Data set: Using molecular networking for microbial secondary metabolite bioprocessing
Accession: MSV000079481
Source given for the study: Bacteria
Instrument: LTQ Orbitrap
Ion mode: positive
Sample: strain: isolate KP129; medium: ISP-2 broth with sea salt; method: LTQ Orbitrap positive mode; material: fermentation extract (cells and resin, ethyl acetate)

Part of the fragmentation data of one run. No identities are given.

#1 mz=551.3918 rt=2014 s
327.140	247
439.265	999
440.269	225

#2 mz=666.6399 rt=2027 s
173.845	40
252.243	72
253.891	42
264.103	43
265.951	45
273.817	403
284.078	76
311.293	999
312.297	150
325.136	41
337.256	71
367.765	42
409.068	41
436.866	49
446.869	42
448.435	110
448.737	41
540.871	43
609.392	83
645.744	80
645.865	44
650.904	50

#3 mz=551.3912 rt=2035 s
273.817	106
327.141	227
439.265	999
440.269	214

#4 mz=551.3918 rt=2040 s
273.818	144
327.141	223
328.145	44
439.266	999
440.269	235

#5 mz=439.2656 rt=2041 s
215.016	254
273.818	214
327.141	999
328.144	117

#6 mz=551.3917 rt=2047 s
273.818	170
327.141	230
439.266	999
440.270	183

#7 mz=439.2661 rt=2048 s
215.016	225
264.104	44
273.818	291
284.077	45
327.141	999
328.144	97

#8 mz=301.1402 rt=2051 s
171.005	213
189.016	999
264.105	54
265.820	46
273.818	355
284.080	59

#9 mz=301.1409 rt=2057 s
171.005	239
189.016	999
252.238	44
273.818	301
284.078	57

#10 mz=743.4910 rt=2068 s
202.208	54
205.023	58
252.242	59
264.103	87
273.818	599
284.078	108
289.931	51
306.717	59
308.151	48
321.355	60
354.150	55
402.424	63
407.961	58
416.108	58
422.004	59
448.430	120
458.376	56
459.219	999
460.223	174
464.544	66
503.506	53
519.147	65
617.497	58
629.912	64
645.738	139
647.910	71
655.432	71
743.489	137

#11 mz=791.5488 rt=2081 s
273.817	267
284.079	42
448.423	58
463.250	93
507.276	999
508.278	235
645.731	53
703.493	72
791.546	281

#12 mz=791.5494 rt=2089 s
219.130	44
252.239	61
265.089	42
271.066	40
272.283	41
272.701	56
272.711	56
272.770	49
272.795	55
273.051	111
273.818	97
284.078	67
309.943	45
373.207	53
448.426	88
463.249	84
507.276	999
508.280	210
521.446	59
606.401	41
645.733	114
701.732	41
703.486	96
713.927	51
781.163	57
788.728	59
791.546	295

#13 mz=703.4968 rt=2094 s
273.817	212
375.197	77
419.224	999
420.228	168
615.444	53
645.703	45
703.492	195

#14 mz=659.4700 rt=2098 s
273.817	253
349.181	40
375.198	999
376.202	104
571.415	74
645.721	58
659.469	63

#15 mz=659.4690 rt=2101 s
273.817	190
331.171	61
375.197	999
376.201	138
571.416	49
645.704	43
659.468	61

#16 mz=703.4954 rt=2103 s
182.852	57
195.112	65
229.772	59
232.057	63
233.875	73
233.883	52
252.225	72
273.817	644
274.001	73
274.161	71
284.076	127
353.708	70
379.073	72
419.224	999
420.226	118
423.890	61
435.015	64
444.969	69
448.409	109
488.392	67
493.170	58
518.574	61
530.222	61
547.746	80
579.656	62
615.449	118
645.707	128
651.855	115
703.496	230

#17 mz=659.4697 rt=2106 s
266.000	44
273.818	289
284.078	53
331.171	51
375.198	999
376.201	115
448.416	68
571.414	89
645.714	58
659.468	63

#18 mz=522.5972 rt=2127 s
142.987	58
163.926	60
173.813	67
181.916	56
222.282	68
264.104	108
266.045	101
270.315	738
271.319	79
273.818	692
276.271	78
284.077	132
298.346	999
299.350	210
301.212	109
323.100	58
344.781	65
351.052	67
353.894	69
354.187	83
365.264	86
368.357	78
373.201	64
421.780	61
448.447	129
463.302	270
472.320	63
489.924	67
503.385	441
503.581	66
504.388	224
504.858	57
505.408	115

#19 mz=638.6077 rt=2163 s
252.249	43
273.817	282
283.262	782
284.078	58
284.266	136
311.293	999
312.297	173
448.440	56

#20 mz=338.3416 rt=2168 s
184.169	43
212.200	54
226.215	48
240.232	64
254.247	62
268.262	51
273.051	46
273.817	49
282.278	44
284.078	43
303.304	677
304.307	86
321.314	999
322.317	119

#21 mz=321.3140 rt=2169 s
87.097	57
97.931	55
152.039	56
153.056	60
177.163	69
252.247	64
264.102	73
266.010	62
273.817	574
284.077	121
284.339	60
303.303	999
308.112	62
310.809	64

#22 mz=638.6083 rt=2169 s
252.256	44
264.104	43
265.936	45
273.817	275
283.262	759
284.265	114
311.293	999
312.296	196
448.456	61

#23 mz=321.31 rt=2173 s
135.117	43
205.194	44
252.242	42
264.104	40
273.817	302
284.076	65
303.303	999

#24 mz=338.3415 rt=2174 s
198.185	40
212.200	57
226.215	58
240.231	59
254.247	68
268.263	54
273.817	98
282.278	45
303.304	714
304.307	200
321.314	999
322.317	292

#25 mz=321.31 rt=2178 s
123.117	42
252.248	56
265.875	40
273.817	339
284.078	45
303.303	999

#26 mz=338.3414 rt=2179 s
184.169	42
212.200	46
226.216	42
240.231	61
254.247	52
268.263	50
273.817	113
303.304	593
304.307	203
321.314	999
322.317	302

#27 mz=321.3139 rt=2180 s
77.876	43
87.016	47
202.801	44
252.237	85
257.167	51
264.103	88
265.991	43
266.000	42
270.046	49
273.817	484
284.077	96
303.304	999
303.939	57
304.306	120
314.804	54

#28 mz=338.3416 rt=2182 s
149.132	43
177.163	46
191.179	41
226.216	54
240.231	60
254.248	49
268.263	45
273.817	199
303.303	664
304.307	214
321.314	999
322.318	312

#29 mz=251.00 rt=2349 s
98.984	688
174.992	999

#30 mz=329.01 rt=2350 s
98.984	145
174.992	319
176.989	146
251.000	523
252.004	75
252.997	999
273.818	83

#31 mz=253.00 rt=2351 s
98.984	999
156.204	43
174.992	623
176.989	601

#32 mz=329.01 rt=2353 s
98.984	146
174.992	302
176.989	156
251.000	562
252.003	90
252.997	999

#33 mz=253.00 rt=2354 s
98.984	999
174.992	704
175.995	60
176.989	664
238.014	42
246.761	41

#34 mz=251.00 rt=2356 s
98.984	730
174.992	999

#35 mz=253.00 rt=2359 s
98.984	999
169.945	41
174.992	682
176.989	654

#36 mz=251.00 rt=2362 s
98.984	712
174.992	999

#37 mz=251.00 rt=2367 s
98.984	692
174.992	999

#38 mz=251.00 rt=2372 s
98.984	721
174.992	999

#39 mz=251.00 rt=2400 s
98.984	696
174.992	999

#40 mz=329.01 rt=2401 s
98.984	134
174.992	329
176.989	159
251.000	535
252.003	71
252.997	999
